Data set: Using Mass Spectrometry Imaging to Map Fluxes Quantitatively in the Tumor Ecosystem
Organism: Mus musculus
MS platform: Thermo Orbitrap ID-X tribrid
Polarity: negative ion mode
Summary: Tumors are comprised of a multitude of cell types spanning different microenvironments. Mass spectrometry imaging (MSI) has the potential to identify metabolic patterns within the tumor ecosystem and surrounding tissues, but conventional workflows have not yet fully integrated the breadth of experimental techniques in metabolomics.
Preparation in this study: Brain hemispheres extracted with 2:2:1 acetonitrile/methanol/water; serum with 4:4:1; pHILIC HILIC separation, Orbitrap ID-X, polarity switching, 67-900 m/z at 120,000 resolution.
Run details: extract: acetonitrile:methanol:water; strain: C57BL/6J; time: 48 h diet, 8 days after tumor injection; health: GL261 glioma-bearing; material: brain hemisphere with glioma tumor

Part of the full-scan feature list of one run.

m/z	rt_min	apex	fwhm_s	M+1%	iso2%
114.020	6.56	2.4e4	15	-	-
156.946	6.56	2.3e4	10	-	-
95.980	6.56	2.3e4	24	-	-
112.986	6.56	2.2e4	28	-	-
380.101	6.56	2.1e4	10	-	-
538.175	6.56	2.1e4	10	-	-
126.905	6.56	2.1e4	24	-	-
540.182	6.56	2.1e4	7	-	-
375.084	6.56	2.0e4	8	-	-
117.030	6.56	1.9e4	14	-	-
537.173	6.56	1.8e4	7	-	-
119.017	6.56	1.7e4	7	-	-
361.129	6.56	1.6e4	5	-	-
96.977	6.56	1.5e4	16	-	-
160.044	6.56	1.5e4	7	-	-
542.189	6.56	1.4e4	8	-	-
77.970	6.56	1.4e4	8	-	-
116.072	6.56	1.4e4	8	-	-
376.088	6.56	1.4e4	12	-	-
228.064	6.56	1.4e4	12	-	-
293.176	6.56	1.3e4	15	-	-
142.051	6.56	1.3e4	12	-	-
349.089	6.56	1.3e4	5	-	-
162.050	6.56	1.3e4	8	-	-
156.030	6.56	1.2e4	10	-	-
122.985	6.56	9.6e3	10	-	-
161.065	6.56	8.9e3	10	-	-
112.040	6.56	8.5e3	15	-	-
116.007	6.56	7.8e3	12	-	-
365.135	6.56	7.5e3	8	-	-
158.037	6.56	7.5e3	12	-	-
159.030	6.56	7.5e3	12	-	-
99.020	6.56	7.3e3	21	-	-
157.123	6.56	7.2e3	48	-	-
98.025	6.56	7.0e3	9	-	-
270.812	6.56	6.7e3	17	-	-
281.249	6.56	6.1e3	15	-	-
114.047	6.56	6.0e3	12	-	-
237.125	6.56	5.9e3	10	-	-
96.985	6.56	5.7e3	24	-	-
80.965	6.56	5.6e3	8	-	-
73.021	6.56	5.6e3	12	-	-
124.040	6.56	5.2e3	12	-	-
335.080	6.56	4.7e3	12	-	-
178.050	6.59	3.9e4	10	-	-
131.035	6.59	1.7e4	14	-	-
382.108	6.59	1.4e4	12	-	-
115.004	6.59	1.4e4	8	-	-
116.054	6.59	1.3e4	7	-	-
116.026	6.59	1.2e4	14	-	-
117.010	6.59	1.1e4	12	-	-
75.962	6.59	1.1e4	17	-	-
159.040	6.59	1.0e4	10	-	-
168.043	6.59	9.9e3	12	-	-
115.023	6.59	9.2e3	12	-	-
74.991	6.59	8.5e3	14	-	-
535.165	6.59	7.9e3	8	-	-
148.040	6.59	5.6e3	17	-	-
155.002	6.59	4.9e3	12	-	-
71.014	6.59	4.9e3	15	-	-
113.044	6.59	4.7e3	17	-	-
78.958	6.61	2.8e4	14	-	-
118.014	6.61	1.2e4	12	-	-
117.057	6.61	1.0e4	9	-	-
115.050	6.61	1.0e4	12	-	-
106.069	6.61	6.6e3	10	-	-
200.036	6.61	5.4e3	12	-	-
161.046	6.64	3.5e4	14	-	-
173.494	6.64	3.3e4	7	-	-
105.066	6.64	2.6e4	12	-	-
133.032	6.64	2.4e4	14	-	-
202.043	6.64	1.6e4	12	-	-
119.017	6.64	1.6e4	5	-	-
101.024	6.64	1.4e4	19	-	-
96.977	6.64	1.2e4	29	-	-
92.022	6.64	7.4e3	37	-	-
284.268	6.64	5.0e3	9	-	-
154.012	6.64	4.8e3	10	-	-
125.900	6.64	4.7e3	26	-	-
279.058	6.64	4.7e3	7	-	-
201.039	6.64	4.4e3	12	-	-
171.006	6.67	3.3e4	5	-	-
112.052	6.67	2.3e4	14	-	-
166.054	6.67	1.9e4	17	-	-
120.029	6.67	1.8e4	5	-	-
102.055	6.67	1.4e4	12	-	-
121.041	6.67	5.4e3	26	-	-
194.905	6.67	4.5e3	10	-	-
174.017	6.70	2.9e4	5	-	-
73.029	6.70	1.6e4	7	-	-
766.109	6.70	1.4e4	9	-	-
166.029	6.70	7.6e3	9	-	-
76.031	6.70	7.0e3	7	-	-
771.125	6.70	5.1e3	9	-	-
772.129	6.70	5.0e3	9	74	-
351.071	6.70	4.0e3	7	-	-
118.918	6.70	3.6e3	10	-	-
384.054	6.70	2.9e3	11	-	-
161.046	6.73	1.7e4	19	-	-
116.929	6.73	1.7e4	9	-	-
177.041	6.73	1.6e4	10	-	-
382.551	6.73	1.4e4	9	-	-
74.033	6.73	1.1e4	5	-	-
74.024	6.73	1.0e4	17	-	-
385.059	6.73	5.9e3	9	77	-
105.936	6.73	5.6e3	24	-	-
384.558	6.73	3.4e3	5	-	-
321.130	6.73	2.3e3	7	-	-
73.029	6.76	2.9e4	7	-	-
95.980	6.76	1.8e4	22	-	-
99.009	6.76	7.8e3	12	-	-
207.051	6.76	6.8e3	23	-	-
386.062	6.76	5.9e3	12	-	-
75.036	6.76	5.8e3	11	-	-
300.049	6.76	4.7e3	7	-	-
248.984	6.76	3.9e3	7	-	-
212.963	6.76	3.4e3	7	-	-
383.052	6.76	3.2e3	9	-	-
326.961	6.76	3.0e3	7	-	-
205.036	6.76	2.5e3	15	-	-
253.218	6.76	2.4e3	24	-	-
107.045	6.79	3.9e4	7	-	-
76.031	6.79	1.7e4	9	-	-
75.028	6.79	1.1e4	11	-	-
214.045	6.79	7.8e3	9	-	-
151.042	6.79	5.0e3	13	-	-
92.025	6.79	4.3e3	56	-	-
80.975	6.79	3.2e3	13	-	-
195.906	6.79	2.9e3	7	-	-
100.934	6.79	2.5e3	7	-	-
230.022	6.79	2.2e3	16	-	-
106.042	6.82	3.6e4	9	-	-
194.906	6.82	2.6e4	11	-	-
328.045	6.82	2.5e4	11	-	-
116.047	6.82	2.4e4	7	-	-
329.049	6.82	2.2e4	11	-	-
327.042	6.82	1.8e4	7	-	-
330.052	6.82	1.8e4	11	-	-
326.039	6.82	1.7e4	11	-	-
124.007	6.82	1.7e4	18	-	-
331.056	6.82	1.5e4	11	-	-
163.024	6.82	1.2e4	7	-	-
146.046	6.82	1.1e4	11	-	-
75.962	6.82	1.0e4	24	-	-
129.019	6.82	9.8e3	9	-	-
332.059	6.82	8.0e3	11	-	-
117.050	6.82	6.8e3	11	-	-
235.954	6.82	6.5e3	11	-	-
99.926	6.82	6.3e3	25	-	-
118.053	6.82	6.0e3	11	-	-
278.001	6.82	5.0e3	9	-	-
211.001	6.82	4.5e3	13	-	-
236.031	6.82	3.3e3	7	-	-
233.078	6.82	3.0e3	9	-	-
107.934	6.82	2.3e3	24	-	-
272.883	6.82	1.9e3	13	-	-
388.013	6.82	1.9e3	7	-	-
147.028	6.85	1.3e4	5	-	-
172.958	6.85	1.1e4	16	-	-
487.102	6.85	9.4e3	13	28	27
154.062	6.85	7.5e3	11	-	-
173.009	6.85	4.8e3	13	-	-
216.018	6.85	4.4e3	9	-	-
293.176	6.85	4.2e3	9	-	-
279.121	6.85	2.9e3	9	-	-
140.012	6.85	2.7e3	9	-	-
117.929	6.85	2.7e3	22	-	-
278.118	6.85	2.7e3	9	-	-
277.115	6.85	2.4e3	7	-	-
275.108	6.85	2.1e3	7	-	-
276.111	6.85	1.9e3	9	-	-
234.029	6.88	3.8e4	9	-	-
163.025	6.88	2.9e4	11	3	-
228.109	6.88	1.2e4	9	-	-
232.022	6.88	9.9e3	9	-	-
131.026	6.88	9.4e3	5	-	-
130.023	6.88	9.0e3	5	-	-
233.026	6.88	8.5e3	9	-	-
75.009	6.88	7.9e3	11	-	-
131.082	6.88	7.2e3	6	-	-
211.001	6.88	6.4e3	6	19	-
100.986	6.88	4.5e3	38	-	-
148.031	6.88	4.2e3	9	-	-
494.123	6.88	3.4e3	11	-	-
170.997	6.88	3.4e3	15	-	-
307.115	6.88	2.9e3	9	-	-
105.047	6.88	2.2e3	15	-	-
491.113	6.88	2.1e3	7	-	-
254.054	6.88	2.0e3	9	-	-
235.046	6.88	1.9e3	15	-	-
148.031	6.91	2.4e4	9	-	-
487.100	6.91	1.3e4	11	20	19
172.001	6.91	9.1e3	13	-	-
561.073	6.91	5.1e3	15	-	-
495.129	6.91	4.8e3	9	-	-
169.994	6.91	4.8e3	13	-	-
559.066	6.91	4.8e3	13	-	-
493.122	6.91	4.0e3	13	-	-
492.117	6.91	3.5e3	9	-	-
171.041	6.91	2.2e3	11	-	-
